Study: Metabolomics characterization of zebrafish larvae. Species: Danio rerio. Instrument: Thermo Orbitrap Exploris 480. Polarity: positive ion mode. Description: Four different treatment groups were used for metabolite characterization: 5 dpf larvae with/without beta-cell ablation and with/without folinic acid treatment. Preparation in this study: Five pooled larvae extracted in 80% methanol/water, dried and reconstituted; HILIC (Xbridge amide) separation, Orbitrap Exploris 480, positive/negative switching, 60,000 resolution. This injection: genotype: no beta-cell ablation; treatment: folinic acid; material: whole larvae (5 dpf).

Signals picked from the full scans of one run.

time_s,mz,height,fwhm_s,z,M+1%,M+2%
412,258.109,2.0e6,5,1,11,-
413,202.180,9.5e5,5,1,13,-
414,152.057,2.6e6,5,1,5,-
414,289.116,2.5e6,5,1,6,2
414,284.099,2.4e6,5,1,15,3
414,212.103,4.7e6,6,1,9,-
415,285.145,2.5e6,5,1,14,-
416,166.072,9.3e6,6,1,7,-
416,86.096,6.9e6,8,-,-,-
416,100.112,2.5e6,5,1,6,-
416,165.051,1.5e6,37,-,-,-
416,335.132,1.1e6,6,-,-,-
416,188.054,9.6e5,5,1,5,-
416,177.078,7.9e5,6,-,-,-
417,218.139,7.0e6,5,1,11,-
417,160.097,1.0e6,4,-,-,-
417,431.250,7.6e5,5,1,22,-
418,156.077,3.9e6,5,1,7,-
418,152.082,1.3e6,5,1,10,-
418,236.043,8.7e5,6,-,-,-
418,198.087,3.1e8,5,1,9,-
418,220.069,3.9e6,6,1,10,-
418,199.085,3.3e6,5,-,-,-
418,180.077,1.6e6,5,1,9,-
418,110.071,1.3e6,5,-,-,-
419,240.109,2.0e7,5,1,9,1
419,254.089,3.4e6,7,1,11,-
419,262.091,2.3e6,4,1,10,-
419,238.094,2.0e6,5,1,8,-
419,236.078,1.5e6,7,1,12,-
419,81.045,1.4e6,18,-,-,-
420,315.167,5.2e6,4,-,-,-
420,150.058,1.8e7,7,1,6,5
420,176.139,3.1e6,9,-,-,-
420,133.032,1.7e6,7,1,7,-
420,104.053,1.0e6,7,-,-,-
420,118.080,8.4e5,3,-,-,-
421,140.068,1.1e6,3,1,8,-
423,118.086,1.8e8,5,1,0,-
423,235.165,7.7e7,5,1,11,1
423,119.090,9.7e6,7,1,2,-
423,257.147,2.5e6,5,1,12,-
423,352.244,1.8e6,3,1,15,-
423,140.068,1.5e6,4,1,6,-
423,156.042,1.2e6,7,-,-,-
424,212.092,1.1e7,6,1,11,1
424,195.065,1.4e6,6,1,14,-
424,144.102,1.1e6,7,1,10,-
427,182.081,1.9e8,7,1,10,-
427,165.055,2.5e7,7,1,10,1
427,136.076,3.5e6,7,1,7,-
427,147.044,2.8e6,7,1,11,-
427,123.044,1.4e6,7,1,10,-
427,840.190,9.6e5,4,-,-,-
427,119.049,8.0e5,7,-,-,-
428,179.005,6.3e6,4,1,7,-
428,150.077,9.9e5,5,-,-,-
428,124.100,5.0e6,2,-,-,-
428,307.096,2.7e6,5,1,15,6
428,148.097,8.2e5,6,-,-,-
428,77.091,7.6e5,3,-,-,-
430,126.022,2.1e7,5,1,2,4
430,251.037,1.8e6,4,-,-,-
430,160.097,1.7e6,5,1,7,-
430,796.172,1.4e6,4,1,4,6
430,123.097,1.2e6,2,-,-,-
430,143.048,7.9e5,5,-,-,-
431,204.123,4.1e7,5,1,10,1
431,124.100,2.1e7,5,-,-,-
431,123.097,1.6e6,4,-,-,-
432,72.081,4.1e6,6,1,5,-
432,77.091,3.2e6,5,-,-,-
432,160.133,2.5e6,7,1,10,-
432,81.045,9.7e5,7,-,-,-
432,199.044,8.3e5,5,1,6,-
433,177.062,7.5e6,5,1,4,-
433,104.071,6.1e6,6,1,4,-
433,365.133,4.1e6,3,-,-,-
433,441.234,1.9e6,5,1,24,4
433,165.051,8.6e5,7,-,-,-
433,347.094,8.4e5,4,-,-,-
433,364.129,7.9e5,4,-,-,-
434,116.071,4.3e7,3,1,4,-
434,261.145,2.7e6,4,1,11,-
434,288.142,9.1e5,4,-,-,-
434,679.345,8.9e5,3,-,-,-
434,348.070,4.9e6,5,1,12,2
434,363.089,4.8e6,5,-,-,-
434,362.085,8.5e5,5,-,-,-
435,122.084,5.1e6,5,-,-,-
435,396.147,4.4e6,5,-,-,-
435,117.074,2.6e6,5,1,6,-
435,70.065,1.1e6,5,1,6,-
436,608.089,3.8e6,3,1,20,4
436,229.155,1.5e6,5,1,11,-
436,248.149,1.0e6,5,1,10,-
436,204.087,1.0e6,5,1,10,-
436,395.143,1.0e6,4,-,-,-
436,214.163,7.6e5,5,-,-,-
437,205.101,3.3e6,5,1,9,4
437,247.129,1.6e6,8,1,12,-
437,454.238,1.1e6,4,-,-,-
437,261.091,9.0e5,3,-,-,-
437,336.068,1.4e6,4,-,-,-
437,290.135,1.3e6,7,1,12,-
438,130.050,2.7e6,2,-,-,-
438,304.162,1.2e6,3,-,-,-
438,102.055,1.1e6,3,-,-,-
439,308.091,1.0e7,5,1,11,4
439,321.116,6.0e7,5,1,1,4
439,320.112,1.1e7,5,-,-,-
439,107.065,3.1e6,3,-,-,-
439,319.109,2.1e6,5,-,-,-
439,241.155,2.0e6,5,1,11,-
439,531.149,8.7e5,4,-,-,-
440,154.074,1.2e8,5,1,0,1
440,148.060,7.3e7,5,1,6,1
440,153.071,1.1e7,5,-,-,-
440,136.064,8.2e6,5,-,-,-
440,130.050,6.9e6,4,1,6,-
440,532.152,4.8e6,4,1,6,5
440,404.145,3.4e6,4,1,24,3
440,89.055,3.2e6,3,-,-,-
440,84.044,2.9e6,4,1,4,-
440,102.055,2.4e6,3,1,4,-
440,213.040,2.1e6,6,-,-,-
440,152.068,1.9e6,5,-,-,-
440,365.110,1.8e6,5,-,-,-
440,359.096,1.3e6,5,1,8,-
440,519.127,8.1e5,4,-,-,-
440,135.060,7.9e5,5,-,-,-
440,195.017,7.8e5,5,-,-,-
441,212.043,1.9e8,5,1,4,1
441,423.079,2.0e7,4,1,9,2
441,634.115,2.6e6,3,1,16,-
441,132.077,2.0e6,5,-,-,-
441,405.010,8.3e5,9,-,-,-
441,84.044,2.8e6,5,1,4,-
441,81.045,1.0e6,14,-,-,-
442,726.222,1.9e6,4,-,-,-
442,90.055,1.2e6,3,-,-,-
443,515.186,1.4e7,5,1,6,3
443,322.077,3.7e6,7,1,15,-
443,514.182,3.0e6,5,-,-,-
443,304.150,3.2e8,5,1,1,2
443,303.146,5.9e7,5,-,-,-
443,302.143,1.3e7,5,-,-,-
443,301.140,2.8e6,5,-,-,-
443,114.066,1.2e6,19,-,-,-
443,268.129,1.1e6,4,-,-,-
444,428.037,5.4e6,8,1,10,3
444,607.292,3.8e6,3,-,-,-
444,326.132,1.4e6,5,-,-,-
444,606.289,1.4e6,3,-,-,-
444,286.139,1.3e6,5,-,-,-
444,200.120,8.2e5,5,-,-,-
445,134.045,5.5e6,5,1,4,-
445,162.076,2.3e6,4,1,5,-
445,233.113,1.3e6,5,1,11,-
446,269.073,5.0e6,3,-,-,-
446,256.082,1.9e6,5,1,12,-
446,229.118,1.5e6,7,-,-,-
446,336.081,1.5e6,4,-,-,-
446,192.097,1.4e6,5,-,-,-
446,259.156,1.2e6,4,-,-,-
446,772.132,1.0e6,4,-,-,-
446,285.085,1.0e6,4,1,9,-
446,319.100,9.9e5,3,-,-,-
446,487.128,9.5e5,4,-,-,-
446,276.119,7.7e5,4,-,-,-
446,289.144,7.5e5,3,-,-,-
446,263.087,7.4e5,3,-,-,-
447,257.141,1.8e7,4,-,-,-
447,692.166,6.2e6,4,1,2,3
447,664.117,4.7e6,4,1,28,6
447,256.137,3.4e6,4,-,-,-
447,691.164,2.6e6,4,-,-,-
447,259.129,1.5e6,5,1,27,-
447,235.092,1.0e6,4,-,-,-
447,690.160,8.6e5,4,-,-,-
447,255.134,7.9e5,3,-,-,-
447,110.027,2.7e6,5,-,-,-
447,219.098,1.2e6,4,1,10,-
447,243.026,9.2e5,5,-,-,-
448,204.134,1.5e7,7,1,9,1
448,219.134,2.7e6,5,1,9,-
448,203.139,2.0e6,5,1,7,64
448,161.092,2.0e6,4,1,7,-
448,242.122,1.3e6,3,-,-,-
448,627.950,1.2e6,5,1,27,19
448,176.128,8.9e5,5,-,-,-
449,508.003,2.6e7,5,1,13,3
449,277.097,3.5e6,4,1,10,7
449,529.972,2.6e6,5,1,27,17
449,523.022,2.5e6,5,-,-,-
449,362.156,1.8e6,5,1,17,-
449,570.999,1.2e6,5,1,24,16
449,215.139,1.2e6,4,1,11,-
449,146.081,9.4e5,3,-,-,-
449,225.016,9.4e5,4,-,-,-
449,218.059,8.5e5,3,-,-,-
449,165.051,3.1e6,13,1,10,15
449,205.082,1.8e6,4,1,9,-
449,181.028,1.0e6,15,-,-,-
450,132.077,7.1e7,3,-,-,-
450,613.159,7.8e6,4,1,25,10
450,639.209,5.3e6,4,-,-,-
450,638.206,2.1e6,4,-,-,-
450,626.184,2.0e6,4,1,15,8
450,273.048,1.4e6,6,1,6,-
451,94.062,1.1e7,6,-,-,-
451,90.055,8.5e6,7,1,3,1
451,277.139,1.4e6,5,1,11,-
451,155.081,8.0e5,6,1,7,-
452,132.077,8.4e7,4,1,0,-
453,169.106,5.7e6,5,-,-,-
453,263.146,5.5e6,4,1,8,-
453,133.080,3.7e6,6,1,1,-
453,888.147,1.5e6,5,-,-,-
453,888.070,1.2e6,6,-,-,-
453,887.993,1.1e6,5,-,-,-
453,133.074,8.7e5,7,1,5,-
453,162.112,6.6e7,6,1,7,-
453,175.108,6.5e6,7,1,8,-
453,484.976,1.7e6,5,1,10,4
453,888.224,1.2e6,5,-,-,-
453,887.916,9.4e5,5,-,-,-
453,502.003,9.3e5,5,1,12,-
453,888.301,8.4e5,5,-,-,-
455,483.992,1.0e6,5,1,11,-
455,289.139,1.6e7,5,1,13,2
456,245.113,6.6e7,5,1,11,1
456,120.066,4.6e6,3,-,-,-
456,142.026,3.5e6,7,1,2,-
456,76.039,1.2e6,2,-,-,-
457,104.071,9.2e6,2,1,8,-
458,104.071,1.8e7,3,1,4,1
458,87.044,2.5e6,5,1,4,-
458,86.060,2.3e6,3,1,3,-
458,523.998,1.1e6,6,1,14,6
459,258.110,7.5e7,5,1,9,1
459,76.039,3.0e6,5,1,2,-
459,229.155,2.8e6,5,1,11,-
459,191.103,1.1e6,5,1,6,-
459,125.076,8.1e5,7,-,-,-
459,184.125,9.3e6,5,-,-,-
459,182.110,3.1e6,5,-,-,-
459,183.122,1.1e6,5,-,-,-
460,166.053,1.2e6,7,1,6,5
461,190.144,3.9e6,14,1,10,-
461,334.118,1.8e6,5,1,13,4
461,136.064,1.2e6,7,-,-,-
462,147.076,8.4e7,7,1,6,1
462,130.050,1.9e7,7,1,6,1
462,154.087,8.4e6,7,-,-,-
462,84.044,2.3e6,3,1,5,-
462,427.095,1.5e6,5,1,16,9
463,184.073,5.5e7,8,1,6,1
463,216.063,3.6e6,5,1,6,1
463,241.155,2.4e6,5,1,11,-
463,106.050,1.8e6,2,-,-,-
463,367.139,1.8e6,5,1,13,-
463,101.071,8.5e5,7,1,7,-
464,146.118,9.1e6,6,1,7,-
465,257.154,1.4e6,5,-,-,-
465,446.138,1.1e6,7,1,26,5
467,106.050,1.4e7,5,1,3,-
467,261.108,1.4e6,5,1,13,-
467,159.076,1.1e6,5,1,7,-
468,160.133,1.1e7,5,1,8,-
468,133.061,7.4e6,8,1,4,-
468,176.103,3.1e6,5,1,6,-
468,278.112,1.6e6,6,-,-,-
470,118.086,9.8e5,5,1,6,-
472,118.086,9.1e5,11,-,-,-
472,147.022,1.9e6,14,1,5,5
475,229.118,9.9e5,7,1,12,-
479,156.077,2.6e7,27,1,7,-
479,110.071,1.1e6,11,-,-,-
479,372.190,1.0e6,6,-,-,-
479,276.155,1.2e6,6,1,12,-
480,98.071,2.0e6,3,1,4,-
480,124.087,1.1e6,3,1,6,-
481,288.203,1.4e6,7,1,13,-
481,290.146,1.2e6,6,1,10,1
482,262.140,1.7e6,6,1,11,1
487,104.107,4.9e7,6,1,0,-
489,104.107,4.9e7,8,1,0,-
489,105.110,2.7e6,13,1,4,-
493,247.111,4.2e6,7,-,-,-
493,223.075,4.2e6,8,1,8,5
493,246.108,8.1e5,7,-,-,-
493,200.120,7.6e6,6,1,0,1
493,199.117,9.0e5,6,-,-,-
504,120.102,3.1e6,3,-,-,-
507,120.102,5.2e6,3,-,-,-
509,102.091,9.5e5,10,1,5,-
514,244.214,6.0e6,10,1,0,-
514,243.211,1.3e6,10,-,-,-
518,122.081,1.3e6,4,1,4,-
521,124.087,1.3e6,7,-,-,-
521,85.076,8.3e5,13,1,5,-
524,139.132,1.1e7,10,-,-,-
524,138.129,1.2e6,10,-,-,-
542,122.924,8.7e5,2,-,-,-
543,138.938,2.2e6,2,-,-,-
543,136.940,3.4e7,3,-,-,-
543,94.930,3.3e6,4,-,-,-
545,212.852,1.0e6,5,-,-,-
546,98.071,7.0e6,3,1,5,-
546,124.087,2.5e6,3,-,-,-
548,122.925,7.0e6,7,1,2,-
548,234.905,7.9e5,11,-,-,-
550,332.894,1.0e8,9,1,7,29
550,430.871,2.6e7,9,1,8,39
550,528.848,2.2e7,9,1,11,42
550,318.879,1.7e7,12,-,-,-
550,626.825,1.7e7,8,1,13,50
550,514.833,5.1e6,9,1,9,45
550,416.856,4.9e6,9,1,8,37
550,612.810,4.8e6,9,1,15,49
550,320.877,4.7e6,12,1,7,11
550,724.803,4.5e6,8,1,15,58
550,336.890,2.9e6,9,1,8,5
550,822.779,2.3e6,8,-,-,-
550,630.825,1.9e6,9,1,13,11
550,710.787,1.6e6,9,1,21,-
550,532.846,1.5e6,9,1,16,10
550,304.863,1.4e6,14,-,-,-
550,434.867,1.2e6,8,-,-,-
550,808.763,9.7e5,9,1,28,-
550,728.800,7.9e5,9,-,-,-
550,598.794,7.5e5,11,-,-,-
550,234.917,1.2e8,10,1,5,22
550,136.940,8.7e7,5,1,2,14
550,220.902,1.0e7,14,1,4,22
550,119.925,3.2e6,5,-,-,-
550,94.930,3.0e6,5,-,-,-
550,238.913,2.0e6,9,1,7,-
550,124.923,9.5e5,14,-,-,-
550,123.920,8.2e5,11,-,-,-
551,124.087,2.4e6,3,-,-,-
552,824.778,1.8e6,9,1,13,-
552,712.786,1.1e6,9,-,-,-
552,109.917,8.9e5,4,-,-,-
554,176.875,1.2e7,15,-,-,-
554,290.884,3.2e6,13,-,-,-
554,178.873,2.6e6,15,-,-,-
554,372.829,1.9e6,9,-,-,-
554,414.897,1.6e6,11,1,9,26
554,470.806,9.5e5,9,-,-,-
554,666.760,8.7e5,9,-,-,-
554,512.874,8.4e5,14,-,-,-
554,180.966,8.2e5,22,-,-,-
554,292.882,8.1e5,13,-,-,-
554,319.883,8.0e5,12,-,-,-
554,234.902,8.0e5,9,-,-,-
554,764.737,7.7e5,9,1,23,53
554,610.852,7.6e5,9,1,13,45
555,98.071,5.9e6,3,-,-,-
555,124.087,2.6e6,3,-,-,-
556,136.940,3.7e7,5,-,-,-
556,122.925,3.7e6,3,-,-,-
558,94.930,2.8e6,10,-,-,-
560,136.940,1.5e7,4,-,-,-
563,316.920,2.8e6,6,-,-,-
563,124.087,9.1e5,3,-,-,-
563,302.905,8.2e5,5,1,5,23
564,218.943,6.3e6,6,1,4,15
564,160.901,2.3e6,5,-,-,-
564,398.923,8.8e5,5,1,10,22
565,300.946,4.1e6,5,1,7,13
565,120.966,2.2e6,3,1,3,8
565,286.931,1.0e6,5,1,6,13
566,202.969,8.7e6,10,1,4,8
566,144.927,1.7e6,9,-,-,-
566,382.950,1.7e6,7,1,10,14
566,464.953,9.7e5,7,1,13,14
567,242.962,1.1e6,13,-,-,-
569,268.998,3.0e7,7,1,7,1
569,186.995,3.0e7,8,1,4,1
569,104.992,2.8e7,5,1,2,-
569,284.972,1.3e7,9,1,7,7
569,351.002,8.6e6,7,1,9,2
569,433.005,5.8e6,7,1,11,2
569,254.983,5.4e6,9,1,6,2
569,366.975,4.6e6,8,1,9,6
569,515.008,3.4e6,5,1,13,3
569,448.979,2.9e6,8,1,10,7
569,292.960,2.5e6,7,1,7,2
569,226.988,2.4e6,9,1,4,5
569,270.957,2.3e6,11,1,5,7
569,172.980,2.2e6,8,1,4,-
569,128.953,1.9e6,11,-,-,-
569,90.977,1.8e6,6,-,-,-
569,336.986,1.6e6,7,1,9,2
569,530.982,1.5e6,8,1,17,11
569,418.989,1.5e6,7,1,13,3
569,374.963,1.4e6,7,-,-,-
569,500.992,1.1e6,7,1,16,3
